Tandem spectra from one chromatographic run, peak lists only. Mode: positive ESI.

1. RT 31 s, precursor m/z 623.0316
{"mzs": [287.9472, 331.9446, 393.9725, 415.9757, 455.9824, 475.9954, 477.9915, 540.0049, 558.0186, 623.0365],
 "intensities": [47, 28, 35, 32, 33, 51, 30, 56, 65, 100]}

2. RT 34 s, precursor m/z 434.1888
{"mzs": [112.1121, 120.0826, 127.0928, 151.0932, 159.0598, 169.0979, 170.1047, 182.0885, 201.0687, 434.1886],
 "intensities": [7, 5, 6, 5, 6, 12, 6, 5, 9, 100]}

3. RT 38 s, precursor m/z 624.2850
{"mzs": [120.0804, 143.0699, 166.0864, 167.0880, 185.0823, 203.0928, 221.1028, 279.1446, 540.0040, 622.0289],
 "intensities": [21, 27, 74, 14, 23, 32, 11, 26, 18, 100]}

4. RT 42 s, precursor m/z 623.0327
{"mzs": [143.0691, 185.0795, 203.0917, 221.1025, 393.9686, 415.9715, 457.9831, 477.9855, 540.0040, 623.0280],
 "intensities": [100, 41, 35, 47, 30, 32, 25, 31, 55, 59]}

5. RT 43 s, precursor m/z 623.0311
{"mzs": [97.0282, 143.0704, 247.9266, 279.1427, 391.9747, 393.9691, 475.9927, 540.0065, 558.0130, 623.0365],
 "intensities": [27, 100, 26, 24, 23, 38, 23, 52, 37, 61]}

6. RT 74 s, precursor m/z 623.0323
{"mzs": [331.9529, 393.9725, 413.9779, 415.9756, 455.9868, 475.9910, 477.9882, 540.0045, 558.0168, 623.0336],
 "intensities": [39, 65, 50, 57, 54, 37, 68, 99, 68, 100]}

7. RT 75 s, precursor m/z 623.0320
{"mzs": [289.9457, 311.9504, 331.9512, 393.9677, 455.9861, 475.9939, 477.9883, 540.0038, 558.0178, 623.0335],
 "intensities": [24, 25, 38, 44, 29, 39, 33, 100, 42, 78]}

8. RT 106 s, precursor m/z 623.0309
{"mzs": [289.9458, 333.9489, 393.9692, 413.9731, 455.9840, 475.9940, 477.9884, 540.0051, 558.0167, 623.0302],
 "intensities": [21, 23, 24, 33, 31, 18, 26, 100, 21, 88]}

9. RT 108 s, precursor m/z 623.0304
{"mzs": [168.0011, 289.9428, 393.9716, 413.9787, 415.9752, 455.9878, 477.9963, 540.0069, 558.0163, 623.0298],
 "intensities": [23, 27, 39, 39, 31, 26, 39, 100, 60, 94]}

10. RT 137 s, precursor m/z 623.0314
{"mzs": [287.9453, 331.9543, 393.9677, 413.9790, 415.9708, 455.9881, 477.9875, 540.0046, 558.0168, 623.0305],
 "intensities": [40, 35, 45, 49, 31, 27, 48, 100, 24, 78]}

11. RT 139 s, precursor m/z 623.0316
{"mzs": [245.9375, 331.9548, 393.9717, 413.9773, 455.9855, 475.9927, 477.9891, 540.0046, 558.0117, 623.0319],
 "intensities": [27, 34, 42, 36, 23, 43, 48, 64, 34, 100]}

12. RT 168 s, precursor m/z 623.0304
{"mzs": [222.1049, 287.9454, 311.9419, 333.9539, 393.9714, 455.9892, 475.9956, 477.9892, 540.0048, 623.0298],
 "intensities": [47, 36, 36, 45, 97, 62, 36, 65, 96, 100]}

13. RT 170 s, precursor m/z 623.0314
{"mzs": [247.9328, 329.9588, 393.9728, 413.9790, 455.9887, 475.9974, 477.9934, 540.0051, 558.0118, 623.0349],
 "intensities": [35, 33, 50, 35, 33, 55, 50, 81, 42, 100]}

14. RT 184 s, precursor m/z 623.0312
{"mzs": [260.0869, 331.9529, 333.9549, 393.9755, 457.9752, 475.9910, 477.9875, 540.0036, 558.0160, 623.0300],
 "intensities": [38, 42, 29, 30, 26, 52, 48, 58, 28, 100]}

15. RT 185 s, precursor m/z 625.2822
{"mzs": [159.0751, 198.0844, 260.0853, 444.2111, 475.9908, 477.9917, 540.0035, 622.0280, 623.0322, 625.2795],
 "intensities": [12, 12, 24, 17, 14, 10, 14, 100, 35, 31]}

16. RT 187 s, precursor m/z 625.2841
{"mzs": [198.0880, 331.1199, 331.9545, 444.2083, 540.0104, 541.0070, 558.0195, 622.0291, 623.0281, 625.2803],
 "intensities": [9, 9, 9, 8, 9, 9, 8, 100, 44, 21]}

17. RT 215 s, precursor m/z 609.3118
{"mzs": [120.0808, 129.1027, 231.1691, 243.1367, 244.1170, 273.1805, 309.1772, 345.1861, 393.2174, 609.3085],
 "intensities": [8, 8, 10, 9, 8, 14, 9, 8, 8, 100]}

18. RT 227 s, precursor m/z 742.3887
{"mzs": [177.0534, 181.0949, 382.1455, 411.1262, 705.1783, 742.3889],
 "intensities": [19, 10, 14, 9, 10, 100]}

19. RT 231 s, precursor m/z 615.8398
{"mzs": [131.0819, 157.0950, 159.0771, 226.1544, 229.1545, 230.1590, 268.1266, 313.1853, 493.2897, 615.8375],
 "intensities": [24, 17, 37, 51, 100, 29, 22, 15, 15, 63]}

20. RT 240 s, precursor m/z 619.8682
{"mzs": [133.0854, 159.0902, 173.1275, 187.1084, 215.1380, 229.1483, 477.9892, 540.0063, 558.0149, 617.3676],
 "intensities": [79, 41, 51, 63, 100, 38, 56, 56, 41, 51]}

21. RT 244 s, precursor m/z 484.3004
{"mzs": [110.0716, 111.0440, 120.0804, 156.0751, 201.1179, 247.1121, 303.1654, 349.1382, 438.2947, 484.3012],
 "intensities": [17, 8, 13, 10, 7, 12, 16, 8, 12, 100]}

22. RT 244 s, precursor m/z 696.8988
{"mzs": [133.0844, 177.1103, 349.1842, 481.2585, 685.9106, 686.4092, 688.3920, 688.8864, 694.4225, 696.8972],
 "intensities": [100, 33, 18, 22, 28, 18, 21, 33, 30, 36]}

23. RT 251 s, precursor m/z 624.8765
{"mzs": [169.1330, 170.1349, 197.1284, 229.1555, 341.1501, 342.1533, 540.0061, 622.0285, 623.0325, 624.8752],
 "intensities": [29, 5, 6, 19, 7, 6, 10, 100, 15, 29]}

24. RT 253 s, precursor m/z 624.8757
{"mzs": [197.1304, 229.1542, 393.9712, 455.9880, 475.9986, 540.0018, 541.0065, 558.0128, 622.0281, 623.0348],
 "intensities": [3, 5, 4, 4, 6, 11, 3, 5, 100, 17]}

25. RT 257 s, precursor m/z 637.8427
{"mzs": [120.0811, 185.1664, 229.1552, 230.1571, 288.1478, 355.1586, 356.1701, 545.3068, 583.3054, 585.3016],
 "intensities": [13, 11, 100, 12, 9, 16, 8, 21, 23, 8]}

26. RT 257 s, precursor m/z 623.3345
{"mzs": [373.1763, 374.1799, 464.2179, 465.2252, 466.2267, 496.2438, 497.2515, 589.3020, 590.3026, 621.3274],
 "intensities": [100, 26, 33, 54, 26, 17, 21, 70, 26, 76]}

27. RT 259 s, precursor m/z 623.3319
{"mzs": [357.1450, 373.1760, 374.1796, 464.2176, 465.2255, 496.2471, 497.2511, 589.2994, 590.3026, 621.3268],
 "intensities": [21, 100, 29, 58, 45, 27, 24, 84, 35, 92]}

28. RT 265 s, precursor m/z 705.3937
{"mzs": [120.0798, 166.0906, 199.1085, 217.1186, 218.1235, 229.1498, 343.2284, 409.1843, 598.3473, 705.3976],
 "intensities": [10, 11, 6, 100, 12, 7, 12, 8, 7, 9]}

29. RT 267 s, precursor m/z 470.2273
{"mzs": [171.1158, 180.1017, 183.1191, 343.1627, 345.1440, 346.1485, 397.3054, 431.3124, 468.2096, 470.2314],
 "intensities": [5, 7, 5, 7, 100, 23, 5, 6, 5, 18]}

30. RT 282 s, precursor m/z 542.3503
{"mzs": [145.1001, 180.1029, 199.1492, 213.1665, 239.1809, 253.1966, 281.2297, 399.2672, 524.3382, 542.3513],
 "intensities": [18, 15, 13, 12, 12, 20, 12, 15, 19, 100]}

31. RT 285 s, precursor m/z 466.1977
{"mzs": [133.1033, 147.1149, 284.1141, 285.1224, 378.1555, 397.3089, 406.1754, 411.2915, 449.1717, 466.1963],
 "intensities": [12, 12, 10, 17, 11, 10, 13, 10, 10, 100]}

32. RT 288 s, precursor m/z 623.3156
{"mzs": [208.0990, 210.1125, 329.9618, 333.1780, 393.9733, 455.9826, 468.2201, 477.9864, 540.0056, 558.0124],
 "intensities": [37, 42, 39, 100, 58, 44, 46, 45, 88, 37]}

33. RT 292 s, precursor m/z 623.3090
{"mzs": [299.1366, 331.9514, 333.1803, 351.9654, 414.1822, 455.9880, 477.9879, 540.0001, 558.0189, 623.3049],
 "intensities": [27, 32, 39, 25, 28, 49, 66, 44, 39, 100]}

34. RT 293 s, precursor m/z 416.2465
{"mzs": [158.0249, 170.0995, 216.1072, 224.1101, 242.1211, 243.1247, 270.1135, 288.1261, 289.1325, 416.2474],
 "intensities": [7, 6, 11, 28, 43, 7, 11, 100, 13, 28]}

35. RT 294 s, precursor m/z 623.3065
{"mzs": [165.0559, 299.1380, 303.1649, 393.9706, 415.9736, 455.9909, 477.9832, 540.0071, 558.0134, 623.3077],
 "intensities": [29, 38, 29, 43, 30, 30, 35, 100, 43, 79]}

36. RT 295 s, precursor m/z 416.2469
{"mzs": [184.1145, 196.1178, 224.1097, 230.1206, 242.1202, 243.1223, 270.1189, 288.1274, 289.1295, 416.2461],
 "intensities": [9, 8, 29, 24, 62, 14, 13, 100, 16, 38]}

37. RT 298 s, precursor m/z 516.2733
{"mzs": [103.0400, 162.1126, 163.1173, 252.1358, 313.1603, 344.1653, 417.3320, 457.2036, 458.2000, 516.2725],
 "intensities": [7, 100, 8, 8, 11, 5, 8, 10, 7, 21]}

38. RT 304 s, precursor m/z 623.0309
{"mzs": [159.1138, 352.1790, 393.9682, 439.2097, 455.9836, 475.9976, 540.0024, 620.4232, 621.2916, 623.0291],
 "intensities": [22, 22, 37, 22, 30, 29, 100, 27, 24, 97]}

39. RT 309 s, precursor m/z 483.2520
{"mzs": [162.1127, 163.1160, 173.1326, 276.1418, 322.1490, 413.3040, 424.1827, 429.3058, 431.3184, 483.2507],
 "intensities": [100, 9, 13, 6, 12, 13, 10, 8, 12, 23]}

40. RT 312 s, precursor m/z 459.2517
{"mzs": [102.0908, 159.1163, 162.1122, 163.1128, 252.1443, 298.1491, 316.1544, 400.1772, 401.1792, 459.2535],
 "intensities": [3, 4, 100, 6, 3, 9, 4, 19, 6, 28]}

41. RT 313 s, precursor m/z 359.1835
{"mzs": [165.0975, 248.1997, 257.1889, 270.2420, 275.1978, 276.2077, 311.2215, 341.1803, 357.1769, 359.1833],
 "intensities": [3, 3, 3, 6, 4, 4, 4, 5, 4, 100]}

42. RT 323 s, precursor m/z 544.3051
{"mzs": [102.0901, 103.0388, 162.1131, 163.1161, 164.1178, 280.1741, 341.1895, 485.2322, 486.2324, 544.3038],
 "intensities": [2, 4, 100, 12, 2, 4, 6, 7, 2, 21]}

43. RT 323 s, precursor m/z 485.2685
{"mzs": [103.0394, 162.1127, 163.1161, 164.1153, 278.1584, 324.1655, 325.1725, 426.1952, 427.2028, 485.2683],
 "intensities": [3, 100, 11, 3, 2, 3, 2, 9, 2, 20]}

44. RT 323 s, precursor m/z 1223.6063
{"mzs": [347.1238, 365.1384, 506.1932, 508.2093, 615.3120, 616.3146, 631.2801, 632.2824, 633.2872, 1223.6108],
 "intensities": [7, 4, 5, 4, 8, 6, 100, 38, 14, 27]}

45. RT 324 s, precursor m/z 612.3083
{"mzs": [180.1025, 202.0844, 254.2489, 281.1618, 303.1686, 313.1528, 314.1530, 325.1512, 326.1537, 365.1377],
 "intensities": [19, 40, 6, 7, 16, 100, 16, 34, 8, 5]}

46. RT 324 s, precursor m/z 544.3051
{"mzs": [103.0400, 162.1125, 163.1169, 254.2488, 272.2592, 280.1686, 341.1870, 383.1937, 485.2308, 544.3034],
 "intensities": [3, 100, 9, 5, 6, 4, 3, 3, 6, 22]}

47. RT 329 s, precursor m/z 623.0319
{"mzs": [331.9536, 393.9669, 413.9724, 415.9673, 455.9940, 477.9883, 540.0042, 541.0073, 558.0214, 623.0325],
 "intensities": [43, 100, 65, 46, 31, 46, 40, 32, 35, 86]}

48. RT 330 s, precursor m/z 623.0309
{"mzs": [289.9445, 331.9543, 351.9594, 391.9713, 393.9714, 413.9778, 477.9880, 478.9881, 540.0098, 623.0310],
 "intensities": [30, 25, 24, 27, 33, 32, 40, 19, 59, 100]}

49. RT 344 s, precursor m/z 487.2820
{"mzs": [162.1118, 163.1158, 168.0676, 205.1246, 298.1794, 299.2626, 300.2660, 313.2621, 428.2072, 487.2801],
 "intensities": [100, 9, 9, 9, 7, 13, 10, 7, 25, 36]}

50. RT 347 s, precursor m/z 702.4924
{"mzs": [240.2669, 252.2675, 270.2799, 271.2818, 286.2693, 288.2903, 289.2927, 290.2941, 437.1899, 702.4963],
 "intensities": [5, 5, 38, 15, 4, 100, 18, 4, 5, 8]}

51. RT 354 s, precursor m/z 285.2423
{"mzs": [226.2519, 240.2680, 252.2682, 270.2795],
 "intensities": [3, 11, 8, 100]}

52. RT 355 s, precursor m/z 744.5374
{"mzs": [201.1582, 240.2658, 270.2782, 271.2849, 288.2901, 289.2934, 310.2748],
 "intensities": [8, 5, 29, 25, 100, 14, 8]}

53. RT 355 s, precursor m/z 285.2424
{"mzs": [95.0844, 109.0998, 226.2535, 235.2394, 240.2684, 252.2681, 253.2514, 270.2792, 271.2813, 273.2949],
 "intensities": [2, 3, 5, 1, 16, 17, 1, 100, 3, 1]}

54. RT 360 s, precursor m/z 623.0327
{"mzs": [215.1815, 357.2800, 358.2823, 393.9670, 415.2766, 455.9818, 475.9942, 477.9871, 540.0040, 623.0311],
 "intensities": [28, 70, 26, 29, 27, 26, 43, 83, 59, 100]}

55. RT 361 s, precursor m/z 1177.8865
{"mzs": [339.2685, 340.2723, 357.2811, 358.2831, 359.2856, 375.2895, 376.2926, 785.5948, 786.5967, 787.5978],
 "intensities": [8, 2, 100, 35, 5, 9, 3, 60, 36, 7]}

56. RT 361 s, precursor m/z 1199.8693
{"mzs": [415.2833, 416.2856, 417.2881, 433.2934, 434.2950, 807.5747, 808.5782, 809.5777, 810.5788],
 "intensities": [100, 25, 5, 10, 2, 42, 17, 5, 1]}

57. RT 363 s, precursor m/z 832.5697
{"mzs": [299.2584, 300.2623, 357.2784, 379.2215, 383.3289, 422.2640, 438.3581, 440.2774, 441.2804, 443.3128],
 "intensities": [55, 11, 8, 7, 8, 5, 5, 100, 26, 10]}

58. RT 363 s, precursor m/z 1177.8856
{"mzs": [339.2682, 340.2716, 357.2788, 358.2828, 359.2798, 375.2903, 785.5897, 785.7001, 786.5952, 787.5983],
 "intensities": [12, 6, 100, 54, 10, 13, 39, 5, 20, 16]}

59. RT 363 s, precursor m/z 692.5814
{"mzs": [252.2679, 253.2719, 264.2717, 265.2659, 282.2793, 283.2820, 284.2890, 300.2899, 301.2925, 302.2947],
 "intensities": [10, 2, 2, 2, 100, 19, 2, 83, 26, 4]}

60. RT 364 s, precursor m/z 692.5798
{"mzs": [252.2672, 264.2715, 282.2791, 283.2809, 284.2864, 300.2894, 301.2917, 355.2811],
 "intensities": [12, 9, 100, 25, 4, 91, 13, 3]}

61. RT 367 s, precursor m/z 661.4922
{"mzs": [314.1855, 317.1703, 327.1729, 328.1846, 344.2015, 362.2113, 363.2154, 364.2108, 365.2126, 661.4928],
 "intensities": [9, 6, 8, 6, 14, 100, 20, 34, 18, 18]}

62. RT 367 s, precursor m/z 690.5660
{"mzs": [252.2669, 264.2683, 265.2503, 265.2685, 282.2797, 283.2822, 284.2833, 300.2901, 301.2927, 302.2950],
 "intensities": [9, 8, 3, 3, 100, 26, 4, 100, 19, 5]}

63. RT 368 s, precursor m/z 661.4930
{"mzs": [282.2794, 301.1631, 314.1927, 326.1920, 327.1777, 344.2020, 362.2117, 363.2181, 364.2091, 661.4929],
 "intensities": [9, 6, 7, 6, 6, 10, 100, 25, 49, 20]}

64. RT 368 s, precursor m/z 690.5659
{"mzs": [252.2677, 282.2793, 283.2834, 300.2906, 300.3484, 301.2938, 322.2647],
 "intensities": [19, 100, 17, 71, 5, 19, 6]}

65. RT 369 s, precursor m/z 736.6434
{"mzs": [252.2646, 265.2705, 282.2783, 283.2813, 300.2901, 301.2922, 437.1882],
 "intensities": [12, 5, 100, 32, 76, 9, 4]}

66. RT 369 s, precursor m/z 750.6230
{"mzs": [211.2003, 252.2661, 264.2731, 282.2796, 283.2802, 284.2787, 300.2895, 301.2942, 302.2898, 322.2734],
 "intensities": [5, 6, 7, 100, 20, 7, 95, 24, 5, 7]}

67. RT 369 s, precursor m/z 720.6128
{"mzs": [252.2653, 264.2681, 265.2594, 282.2781, 283.2838, 300.2902, 301.2908, 322.2674, 720.6164],
 "intensities": [12, 10, 5, 100, 33, 70, 15, 10, 6]}

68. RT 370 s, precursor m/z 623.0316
{"mzs": [162.1126, 282.2774, 322.2715, 323.2755, 324.2762, 331.9472, 393.9700, 413.9797, 558.0142, 623.0281],
 "intensities": [10, 8, 100, 20, 9, 7, 6, 8, 9, 12]}

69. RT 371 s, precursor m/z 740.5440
{"mzs": [252.2694, 264.2684, 282.2790, 283.2839, 299.2605, 300.2897, 301.2933, 422.2653, 437.1986, 440.2811],
 "intensities": [6, 7, 91, 11, 10, 100, 15, 5, 6, 18]}

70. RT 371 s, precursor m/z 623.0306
{"mzs": [162.1122, 282.2798, 300.2905, 322.2719, 323.2743, 393.9707, 475.9939, 477.9904, 540.0054, 623.0311],
 "intensities": [23, 19, 18, 100, 30, 22, 21, 25, 22, 33]}

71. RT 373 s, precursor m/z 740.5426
{"mzs": [252.2664, 253.2748, 282.2785, 283.2836, 299.2580, 300.2896, 301.2882, 440.2751, 441.2789, 442.2802],
 "intensities": [10, 7, 100, 17, 11, 56, 19, 15, 9, 8]}

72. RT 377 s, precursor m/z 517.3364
{"mzs": [124.9986, 133.0994, 163.1483, 184.0735, 245.2268, 246.2303, 263.2372, 337.2719, 355.2839, 515.2366],
 "intensities": [8, 6, 4, 100, 12, 7, 16, 10, 4, 4]}

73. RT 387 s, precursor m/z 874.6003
{"mzs": [266.2833, 284.2953, 285.2991, 302.3054, 303.3148, 573.3048, 622.0262],
 "intensities": [8, 72, 20, 100, 13, 10, 6]}

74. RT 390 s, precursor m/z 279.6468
{"mzs": [104.1062, 112.9910, 136.9314, 162.9453, 180.9550, 184.0724, 216.9794, 228.9784, 240.0971, 241.1038],
 "intensities": [31, 22, 16, 31, 17, 100, 13, 15, 20, 16]}

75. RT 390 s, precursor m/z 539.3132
{"mzs": [104.1067, 146.9818, 184.0710, 337.2022, 337.2725, 439.2189, 473.1890, 483.2470, 484.2460, 539.3122],
 "intensities": [59, 33, 7, 7, 24, 6, 8, 100, 14, 30]}

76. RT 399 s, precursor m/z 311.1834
{"mzs": [136.9312, 266.2843, 278.2864, 296.2945, 311.1821],
 "intensities": [3, 19, 9, 100, 33]}

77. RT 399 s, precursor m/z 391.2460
{"mzs": [149.0233, 391.2460],
 "intensities": [8, 100]}

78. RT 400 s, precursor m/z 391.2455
{"mzs": [243.1927, 371.2963, 391.2450],
 "intensities": [7, 6, 100]}

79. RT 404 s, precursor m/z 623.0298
{"mzs": [162.1121, 203.0510, 265.0088, 283.0191, 339.2885, 441.2386, 477.9843, 540.0064, 621.3009, 623.0323],
 "intensities": [11, 12, 15, 15, 15, 21, 10, 15, 100, 25]}

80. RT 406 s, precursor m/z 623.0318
{"mzs": [162.1127, 287.9490, 351.9597, 393.9734, 413.9730, 477.9914, 540.0082, 558.0076, 621.3065, 623.0281],
 "intensities": [30, 36, 39, 31, 35, 40, 91, 59, 79, 100]}

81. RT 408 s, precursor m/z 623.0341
{"mzs": [221.9465, 268.9859, 329.9544, 393.9716, 413.9746, 454.2944, 475.9914, 540.0091, 541.0033, 623.0339],
 "intensities": [70, 39, 30, 72, 55, 43, 44, 99, 37, 100]}

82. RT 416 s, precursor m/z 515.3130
{"mzs": [104.1069, 146.9814, 184.0722, 221.0517, 313.2722, 339.2834, 459.2470, 460.2497, 513.4407, 515.3130],
 "intensities": [47, 32, 8, 5, 45, 5, 100, 7, 21, 25]}

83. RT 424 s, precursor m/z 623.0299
{"mzs": [136.0754, 310.3073, 331.9571, 351.9604, 393.9716, 475.9936, 477.9858, 478.9889, 540.0030, 623.0291],
 "intensities": [40, 50, 57, 38, 54, 33, 78, 41, 71, 100]}

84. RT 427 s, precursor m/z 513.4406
{"mzs": [135.1149, 237.1608, 339.2851, 384.3601, 468.4147, 469.3192, 469.4151, 511.3866, 511.4343, 513.4395],
 "intensities": [5, 4, 14, 7, 16, 4, 5, 5, 4, 100]}

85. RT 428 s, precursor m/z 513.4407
{"mzs": [107.0831, 180.1346, 339.2898, 340.2935, 384.3637, 385.3595, 468.4186, 469.4221, 470.4217, 513.4415],
 "intensities": [5, 7, 13, 6, 6, 4, 16, 6, 3, 100]}

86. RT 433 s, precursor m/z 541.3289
{"mzs": [104.1066, 146.9816, 184.0717, 198.9659, 240.0975, 339.2877, 340.2958, 485.2630, 486.2663, 541.3281],
 "intensities": [56, 22, 4, 5, 5, 28, 5, 100, 14, 29]}

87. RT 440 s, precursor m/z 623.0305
{"mzs": [267.9447, 285.9527, 393.9771, 475.9929, 477.9856, 539.9993, 558.0099, 589.3074, 621.3214, 623.0290],
 "intensities": [40, 45, 45, 100, 71, 88, 41, 48, 49, 86]}

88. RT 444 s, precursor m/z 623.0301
{"mzs": [280.2992, 310.3143, 321.2398, 322.2419, 323.2390, 328.3178, 455.9826, 540.0089, 558.0093, 623.0281],
 "intensities": [25, 21, 100, 41, 19, 31, 15, 31, 17, 74]}

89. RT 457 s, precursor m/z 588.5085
{"mzs": [124.0762, 180.1025, 181.1069, 273.1596, 299.1396, 301.1554, 302.1573, 303.1713, 304.1725, 466.2339],
 "intensities": [3, 29, 2, 3, 6, 100, 12, 27, 5, 10]}

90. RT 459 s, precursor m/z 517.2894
{"mzs": [105.0715, 176.9919, 184.0715, 195.0022, 248.0241, 251.0278, 425.2473, 514.4162, 515.3230, 517.2903],
 "intensities": [3, 10, 5, 3, 8, 7, 3, 3, 6, 100]}

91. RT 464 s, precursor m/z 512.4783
{"mzs": [140.0684, 155.0133, 170.1544, 171.1569, 326.3087, 339.2807, 359.2914, 383.3609, 495.4268, 512.4786],
 "intensities": [32, 6, 65, 12, 8, 7, 6, 5, 6, 100]}

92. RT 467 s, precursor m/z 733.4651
{"mzs": [301.1415, 302.1442, 304.1527, 306.2793, 395.2751, 396.2804, 455.3125, 456.3153],
 "intensities": [100, 23, 5, 3, 26, 3, 31, 12]}

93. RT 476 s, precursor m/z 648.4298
{"mzs": [151.0293, 319.2234, 320.2301, 351.1604, 351.2499, 352.1653, 352.2787, 353.2674, 354.2704, 648.4293],
 "intensities": [4, 11, 4, 5, 6, 5, 4, 100, 22, 10]}

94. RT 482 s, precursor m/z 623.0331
{"mzs": [311.9545, 319.2221, 323.2117, 323.2559, 324.2564, 393.9683, 475.9927, 477.9854, 540.0057, 623.0297],
 "intensities": [13, 26, 13, 100, 30, 24, 14, 16, 25, 34]}

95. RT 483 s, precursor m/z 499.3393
{"mzs": [166.0948, 184.0779, 323.2583, 497.3540, 499.3368],
 "intensities": [8, 5, 5, 8, 100]}

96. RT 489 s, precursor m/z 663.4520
{"mzs": [179.1401, 323.2533, 343.1577, 345.1766, 347.1769, 349.1718, 363.1851, 366.2982, 367.3000, 647.4380],
 "intensities": [4, 8, 7, 16, 5, 4, 7, 100, 19, 4]}

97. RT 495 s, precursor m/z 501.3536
{"mzs": [223.1132, 452.3908, 498.3942, 499.3240, 499.3888, 499.4705, 501.3543],
 "intensities": [4, 7, 13, 9, 9, 5, 100]}

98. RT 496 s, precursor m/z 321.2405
{"mzs": [319.2233, 321.2405],
 "intensities": [10, 100]}

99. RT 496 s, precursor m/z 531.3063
{"mzs": [149.0803, 176.9930, 251.0312, 386.3956, 403.2971, 529.3407, 531.3058],
 "intensities": [4, 12, 7, 4, 8, 6, 100]}

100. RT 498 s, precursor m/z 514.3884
{"mzs": [109.0994, 155.0117, 209.1014, 212.0911, 226.1059, 229.0473, 238.1076, 253.1293, 496.4215, 514.3893],
 "intensities": [4, 6, 4, 4, 13, 3, 18, 5, 5, 100]}

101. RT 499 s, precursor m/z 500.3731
{"mzs": [152.0700, 166.0852, 198.0737, 206.0823, 212.0932, 224.0905, 238.1086, 497.4854, 498.4470, 500.3725],
 "intensities": [6, 4, 7, 5, 16, 19, 6, 7, 4, 100]}

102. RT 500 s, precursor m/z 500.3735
{"mzs": [180.0652, 194.0793, 198.0751, 206.0819, 212.0932, 224.0919, 238.1066, 482.3657, 498.4811, 500.3736],
 "intensities": [7, 5, 4, 4, 22, 35, 4, 4, 4, 100]}

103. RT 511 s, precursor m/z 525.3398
{"mzs": [133.0985, 170.1535, 212.0918, 226.0306, 327.1988, 509.3994, 522.3557, 522.4988, 523.3646, 525.3392],
 "intensities": [7, 7, 4, 8, 5, 10, 5, 10, 7, 100]}

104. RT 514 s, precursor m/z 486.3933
{"mzs": [147.1166, 198.1115, 210.1141, 253.1960, 398.3746, 442.3697, 443.3752, 483.4626, 484.4675, 486.3937],
 "intensities": [5, 8, 6, 5, 6, 6, 6, 8, 7, 100]}

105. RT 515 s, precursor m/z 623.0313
{"mzs": [204.9767, 311.9537, 321.2390, 322.2457, 331.9542, 393.9666, 415.9658, 540.0040, 558.0224, 623.0262],
 "intensities": [21, 21, 100, 55, 34, 18, 20, 56, 23, 53]}

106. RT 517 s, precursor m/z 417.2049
{"mzs": [297.1644, 298.1681, 299.1626, 325.1559, 327.1588, 343.1686, 345.1665, 399.1931, 401.1958, 417.2054],
 "intensities": [69, 19, 28, 26, 11, 37, 19, 10, 12, 100]}

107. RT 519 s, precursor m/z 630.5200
{"mzs": [112.0770, 114.0911, 150.0903, 209.1291, 245.1478, 386.3748, 410.3768, 411.3799, 540.4869, 630.5198],
 "intensities": [12, 13, 11, 60, 15, 23, 34, 12, 18, 100]}

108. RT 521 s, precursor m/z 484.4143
{"mzs": [168.0367, 223.0212, 386.3802, 412.3906, 424.3978, 442.3641, 481.4125, 482.3336, 482.5211, 484.4148],
 "intensities": [4, 4, 5, 8, 9, 6, 5, 4, 4, 100]}

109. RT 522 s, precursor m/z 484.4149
{"mzs": [133.1025, 137.1388, 168.0369, 171.1157, 398.3791, 424.3990, 466.4081, 466.4479, 482.4062, 484.4157],
 "intensities": [5, 4, 5, 3, 4, 4, 3, 7, 9, 100]}

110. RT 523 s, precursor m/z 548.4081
{"mzs": [131.0706, 214.1263, 246.1124, 260.1295, 267.0611, 272.1288, 273.1374, 374.2545, 502.4052, 548.4094],
 "intensities": [18, 7, 4, 9, 5, 18, 4, 6, 4, 100]}

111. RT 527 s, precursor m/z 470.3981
{"mzs": [168.1016, 182.1159, 194.1172, 208.1308, 325.1569, 417.2137, 470.3986],
 "intensities": [5, 13, 5, 4, 5, 3, 100]}

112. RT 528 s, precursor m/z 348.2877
{"mzs": [347.3419, 348.2138, 348.2877],
 "intensities": [15, 6, 100]}

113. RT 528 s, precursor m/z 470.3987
{"mzs": [164.1051, 182.1188, 194.1182, 432.3472, 470.3996],
 "intensities": [5, 10, 5, 5, 100]}

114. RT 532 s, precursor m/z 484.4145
{"mzs": [180.1011, 194.1193, 196.1330, 206.1195, 207.1249, 208.1316, 220.1326, 336.2564, 482.3999, 484.4151],
 "intensities": [2, 5, 3, 8, 2, 3, 2, 2, 59, 100]}

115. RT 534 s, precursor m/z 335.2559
{"mzs": [319.2690, 335.2561],
 "intensities": [7, 100]}

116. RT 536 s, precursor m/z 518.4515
{"mzs": [101.0599, 114.0895, 130.0851, 132.0989, 135.1126, 386.3786, 427.4034, 484.4140, 516.4403, 518.4506],
 "intensities": [8, 11, 18, 40, 8, 19, 9, 9, 37, 100]}

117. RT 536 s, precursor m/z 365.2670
{"mzs": [130.9672, 283.1343, 301.1476, 319.1573, 324.1620, 328.2514, 337.1701, 342.1709, 363.2452, 365.2665],
 "intensities": [2, 3, 2, 6, 2, 2, 3, 2, 2, 100]}

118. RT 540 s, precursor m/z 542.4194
{"mzs": [128.1098, 157.1328, 159.1462, 166.0892, 180.1062, 212.0932, 226.1066, 238.1057, 239.1143, 542.4186],
 "intensities": [10, 7, 13, 10, 6, 6, 14, 13, 7, 100]}

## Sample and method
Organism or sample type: Homo sapiens
Mass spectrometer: maXis
Study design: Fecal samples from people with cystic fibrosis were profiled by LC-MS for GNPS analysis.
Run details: material: feces; clinical group: cystic fibrosis
Project: CF Fecal study
MassIVE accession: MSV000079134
